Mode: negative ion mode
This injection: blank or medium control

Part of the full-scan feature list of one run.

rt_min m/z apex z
23.07 173.514 2.2e6 2
23.07 266.021 1.8e6 -
23.07 174.505 1.4e6 -
23.07 228.015 5.9e5 -
23.07 156.030 5.7e5 -
23.07 149.999 5.6e5 -
23.07 160.507 5.2e5 -
23.07 157.014 4.5e5 -
23.07 263.031 4.3e5 -
23.07 198.041 4.1e5 -
23.07 293.032 2.7e5 -
23.07 187.512 2.5e5 -
23.07 298.011 2.3e5 -
23.07 262.047 2.1e5 -
23.10 209.021 2.6e6 1
23.10 160.025 2.0e6 -
23.10 309.027 1.8e6 1
23.10 205.159 9.3e5 -
23.10 323.042 9.3e5 1
23.10 226.036 8.5e5 -
23.10 171.517 7.5e5 -
23.10 161.009 6.6e5 -
23.10 279.026 4.9e5 -
23.10 254.031 3.5e5 -
23.10 266.042 3.5e5 -
23.10 282.016 3.3e5 -
23.10 235.169 2.1e5 -
23.10 180.004 2.0e5 -
23.10 159.517 1.8e5 -
23.14 223.036 7.8e7 1
23.14 222.052 1.4e6 -
23.14 324.037 1.4e6 1
23.14 224.033 1.4e6 -
23.14 325.021 1.3e6 -
23.14 280.997 5.7e5 -
23.14 111.018 5.6e5 -
23.14 109.940 5.1e5 -
23.14 333.027 4.1e5 -
23.14 269.042 3.9e5 -
23.14 325.011 3.0e5 -
23.14 274.020 2.9e5 -
23.14 282.994 2.3e5 -
23.14 199.036 2.2e5 -
23.14 225.024 2.2e5 -
23.14 315.037 2.1e5 -
23.14 316.042 2.1e5 -
23.14 284.032 1.8e5 -
23.17 394.042 1.5e6 1
23.17 256.036 1.4e6 -
23.17 162.006 8.6e5 -
23.17 324.026 5.9e5 -
23.17 243.015 5.6e5 -
23.17 312.026 4.3e5 -
23.17 313.021 3.9e5 -
23.17 327.037 3.8e5 -
23.17 355.032 2.9e5 -
23.17 406.042 2.1e5 -
23.17 168.030 2.0e5 -
23.17 319.021 1.9e5 -
23.20 300.026 4.4e6 1
23.20 184.025 4.2e6 1
23.20 168.004 9.0e5 -
23.20 161.509 8.9e5 -
23.20 297.027 8.6e5 -
23.20 273.016 6.7e5 -
23.20 148.009 5.7e5 -
23.20 177.012 4.1e5 -
23.20 281.032 3.7e5 -
23.20 169.516 2.5e5 -
23.20 155.509 2.4e5 -
23.20 175.014 2.2e5 -
23.20 352.032 1.9e5 -
23.23 284.041 3.1e5 -
23.23 295.021 2.1e5 -
23.23 245.021 2.1e5 -
23.23 227.031 1.9e5 -
23.23 328.069 1.8e5 -
23.23 266.031 1.8e5 -
23.27 366.048 6.7e7 1
23.27 248.972 6.8e6 1
23.27 329.287 2.3e6 1
23.27 182.520 1.9e6 2
23.27 339.037 1.5e6 1
23.27 109.940 7.7e5 -
23.27 211.517 4.1e5 -
23.27 296.031 3.5e5 -
23.27 124.014 2.4e5 -
23.27 193.025 2.1e5 -
23.27 322.010 1.7e5 -
23.30 143.106 2.6e6 -
23.30 106.040 1.1e6 -
23.30 165.006 9.8e5 2
23.30 239.031 4.1e5 -
23.30 147.511 3.4e5 -
23.30 124.993 3.2e5 -
23.30 285.027 3.2e5 -
23.30 329.016 2.2e5 -
23.30 139.005 2.2e5 -
23.30 303.037 2.0e5 -
23.30 196.517 1.9e5 -
23.30 217.518 1.7e5 -
23.34 150.000 3.8e6 2
23.34 301.010 2.6e6 1
23.34 331.021 2.0e6 1
23.34 367.032 1.7e6 1
23.34 318.037 6.9e5 -
23.34 356.063 4.1e5 -
23.34 142.022 2.0e5 -
23.34 285.016 1.8e5 -
23.37 144.044 1.2e6 -
23.37 255.521 8.6e5 2
23.37 357.047 5.5e5 -
23.37 289.010 5.4e5 -
23.37 114.008 5.4e5 -
23.37 257.021 2.6e5 -
23.37 241.047 2.2e5 -
23.37 207.013 2.2e5 -
23.37 347.046 1.8e5 -
23.40 288.026 5.7e5 -
23.40 331.032 4.3e5 -
23.40 144.110 4.2e5 -
23.40 149.509 3.8e5 -
23.40 208.017 2.3e5 -
23.44 109.940 1.1e6 -
23.44 158.125 7.4e5 -
23.44 204.999 6.5e5 -
23.44 277.030 4.8e5 -
23.44 111.936 3.5e5 -
23.47 180.522 1.1e6 2
23.47 245.956 2.1e5 -
23.47 163.506 2.0e5 -
23.50 247.523 9.8e6 2
23.50 164.679 2.9e6 -
23.50 346.042 1.1e6 -
23.50 165.039 3.4e5 -
23.50 249.015 3.2e5 -
23.50 316.021 2.8e5 -
23.50 247.019 1.9e5 -
23.53 101.059 4.0e6 -
23.53 276.026 2.7e6 -
23.53 137.509 3.6e5 -
23.53 126.008 3.1e5 -
23.53 293.053 2.0e5 -
23.53 152.499 2.0e5 -
23.53 211.025 1.9e5 -
23.57 145.998 2.6e6 -
23.57 272.032 2.4e6 1
23.57 384.058 6.3e5 1
23.57 153.019 3.7e5 -
23.57 308.992 2.9e5 -
23.57 135.949 2.6e5 -
23.57 207.017 2.6e5 -
23.57 253.011 2.4e5 -
23.60 277.010 7.1e6 1
23.60 206.009 2.2e6 -
23.60 111.936 4.6e5 -
23.60 124.993 4.2e5 -
23.60 95.979 1.8e5 -
23.63 183.012 3.9e6 2
23.63 213.004 6.7e5 -
23.63 187.020 3.0e5 -
23.67 136.947 1.1e6 -
23.67 136.941 7.9e5 -
23.67 332.016 4.9e5 -
23.67 125.002 3.4e5 -
23.67 183.504 2.0e5 -
23.70 179.020 1.7e7 -
23.70 343.032 7.3e5 1
23.70 185.153 4.5e5 -
23.70 375.048 3.1e5 -
23.70 143.508 1.9e5 -
23.70 195.509 1.9e5 -
23.73 311.042 2.9e5 -
23.73 245.513 1.9e5 -
23.77 91.021 9.5e5 -
23.77 138.939 5.4e5 -
23.77 294.037 5.1e5 -
23.80 101.059 5.6e6 1
23.80 222.041 8.3e5 -
23.80 141.936 5.2e5 -
23.80 149.987 3.8e5 -
23.83 118.003 1.4e7 -
23.83 129.091 2.2e6 1
23.83 248.531 3.2e5 -
23.83 213.185 3.2e5 -
23.83 178.014 3.1e5 -
23.83 136.019 1.9e5 -
23.83 138.936 1.7e5 -
23.83 270.026 1.7e5 -
23.87 137.939 1.3e7 1
23.87 157.122 7.3e6 -
23.87 115.075 5.7e6 -
23.87 165.351 2.3e5 -
23.87 155.106 1.9e5 -
23.87 208.011 1.8e5 -
23.90 85.028 7.0e5 -
23.90 175.010 3.4e5 -
23.93 151.998 5.2e6 2
23.93 234.004 4.3e6 1
23.93 305.005 4.1e6 1
23.93 143.106 3.6e6 -
23.93 277.994 1.7e6 1
23.93 109.940 1.2e6 -
23.93 261.016 9.1e5 1
23.93 303.026 5.1e5 -
23.93 161.017 3.1e5 -
23.93 163.506 2.2e5 -
23.93 164.016 2.1e5 -
23.96 135.944 3.4e7 -
23.96 139.937 1.8e6 -
23.96 171.137 1.2e6 -
23.96 150.000 7.0e5 -
23.96 83.024 4.5e5 -
23.96 407.263 2.9e5 -
23.96 220.036 1.9e5 -
23.96 173.993 1.9e5 -
23.96 150.029 1.8e5 -
23.96 290.042 1.8e5 -
24.00 328.021 7.3e5 -
24.00 244.036 7.1e5 -
24.00 127.075 2.7e5 -
24.00 237.521 2.4e5 -
24.00 228.204 2.1e5 -
24.00 135.938 1.8e5 -
24.00 352.040 1.7e5 -
24.00 114.055 1.7e5 -
24.03 169.085 3.3e5 -
24.03 161.679 3.1e5 -
24.03 191.018 2.8e5 -
24.06 101.059 5.2e6 -
24.06 87.044 2.9e6 -
24.06 124.993 7.2e5 -
24.06 243.023 5.7e5 -
24.10 102.008 4.6e5 -
24.13 178.024 1.8e5 -
24.16 115.075 5.6e6 1
24.16 125.002 7.6e5 -
24.16 388.032 4.5e5 1
24.16 175.512 2.1e5 -
24.16 113.059 1.8e5 -
24.19 109.940 1.2e6 -
24.19 193.512 8.0e5 -
24.19 137.011 4.1e5 -
24.19 267.026 3.9e5 -
24.19 208.017 2.7e5 -
24.23 93.008 1.0e6 -
24.23 138.001 6.4e5 -
24.23 155.509 2.2e5 -
24.23 212.009 2.1e5 -
24.26 124.993 8.9e5 -
24.26 73.028 8.0e5 -
24.26 164.003 2.4e5 -
24.26 134.034 2.1e5 -
24.26 123.001 1.9e5 -
24.29 179.020 1.9e7 -
24.29 164.015 2.2e5 -
24.29 157.932 2.0e5 -
24.32 149.987 4.6e5 -
24.35 124.998 1.2e8 -
24.35 109.940 9.4e5 -
24.35 141.091 2.6e5 -
24.39 139.005 2.9e5 -
24.42 162.006 2.2e5 -
24.45 135.949 2.0e5 -
24.45 90.008 1.8e5 -
24.49 409.053 6.7e5 1
24.49 164.016 2.6e5 -
24.49 177.988 1.8e5 -
24.52 172.141 1.9e5 -
24.52 124.960 1.7e5 -
24.55 160.510 6.8e5 -
24.55 181.026 3.1e5 -
24.58 125.003 7.8e5 -
24.58 248.079 3.9e5 -
24.58 180.006 2.7e5 -
24.62 85.028 6.8e5 -
24.62 194.019 2.5e5 -
24.65 220.036 2.2e5 -
24.65 155.008 1.8e5 -
24.68 124.993 8.6e5 -
24.68 149.987 5.1e5 -
24.68 208.015 3.6e5 -
24.68 221.020 2.5e5 -
24.72 183.030 1.9e5 -
24.75 109.003 6.3e6 -
24.75 227.031 2.0e5 -
24.78 137.939 9.0e6 -
24.82 118.003 1.6e7 -
24.82 218.023 1.8e5 -
24.91 137.011 3.6e5 -
24.91 248.025 2.7e5 -
24.95 179.020 1.9e7 -
24.95 145.998 3.5e6 -
24.95 124.993 8.7e5 -
24.95 125.034 2.4e5 -
24.98 149.988 4.7e5 -
25.01 149.987 5.2e5 -
25.01 208.015 4.1e5 -
25.01 187.512 2.3e5 -
25.01 160.507 1.8e5 -
25.05 208.038 1.8e5 -
25.08 185.028 2.0e5 -
25.11 125.003 6.8e5 -
25.11 142.022 2.0e5 -
25.18 222.041 1.1e6 -
25.18 124.993 9.7e5 -
25.18 109.940 7.4e5 -
25.18 83.024 5.8e5 -
25.18 149.986 5.0e5 -
25.18 106.039 4.7e5 -
25.18 136.008 1.9e5 -
25.21 114.935 2.4e5 -
25.21 277.994 1.9e5 -
25.28 161.509 1.8e5 -
25.31 174.016 1.8e5 -
25.37 218.023 1.9e5 -
25.44 136.019 2.0e5 -
25.44 149.509 1.9e5 -
25.47 109.940 7.2e5 -
25.47 152.070 1.8e5 -
25.47 123.018 1.8e5 -
25.54 124.993 7.7e5 -
25.54 182.017 7.0e5 -
25.54 164.016 2.5e5 -
25.61 205.025 2.2e6 1
25.64 125.003 6.9e5 -
25.70 174.016 2.5e5 -
25.70 237.015 2.0e5 -
25.70 164.003 1.8e5 -
25.77 136.998 6.0e6 -
25.77 222.041 1.5e6 -
25.80 118.003 1.8e7 -
25.80 111.018 1.4e6 -
25.80 106.040 1.3e6 -
25.80 83.024 1.2e6 -
25.80 149.987 5.5e5 -
25.80 210.032 3.0e5 -
25.80 82.028 2.5e5 -
25.80 245.021 2.1e5 -
25.80 161.509 2.0e5 -
25.80 123.055 2.0e5 -
25.80 269.211 1.9e5 -
25.83 181.026 3.1e5 -
25.87 211.036 1.9e5 -
25.90 124.994 8.1e5 -
25.90 180.522 2.8e5 -
25.93 212.010 1.8e5 -
26.03 132.055 2.1e5 -
26.03 136.019 2.1e5 -
26.07 109.003 6.1e6 -
26.07 117.018 4.2e5 -
26.07 153.019 1.8e5 -
26.10 138.018 3.8e5 -
26.16 128.011 1.8e5 -
26.23 368.054 1.8e5 -
26.26 83.024 5.4e5 -
26.26 208.015 4.0e5 -
26.26 191.018 2.8e5 -
26.30 243.024 2.1e5 -
26.37 124.994 7.1e5 -
26.40 125.003 6.7e5 -
26.43 377.016 1.9e5 -
26.53 109.003 5.9e6 -
26.53 136.020 2.1e5 -
26.56 181.512 1.8e5 -
26.63 222.041 1.2e6 -
26.69 118.003 1.5e7 -
26.73 138.939 2.2e5 -
26.76 208.038 1.8e5 -
26.83 181.027 2.3e5 -
26.86 194.019 2.7e5 -
26.86 164.016 2.2e5 -
26.89 124.993 7.3e5 -
26.89 149.987 4.7e5 -
26.92 118.003 1.6e7 -
26.92 242.531 3.4e5 -
26.96 136.019 2.1e5 -
26.99 222.041 1.1e6 -
27.02 237.004 1.8e5 -
27.06 137.011 3.6e5 -
27.06 102.008 2.7e5 -
27.13 124.994 6.4e5 -
27.13 125.003 5.9e5 -
27.13 164.016 2.0e5 -
27.16 106.040 1.4e6 -
27.16 83.024 8.7e5 -
27.19 118.003 1.6e7 -
27.19 132.055 2.3e5 -
27.22 137.011 3.1e5 -
27.22 136.008 1.9e5 -
27.49 149.987 4.8e5 -
27.56 222.041 1.1e6 -
27.79 222.041 1.1e6 -
27.79 164.016 1.8e5 -
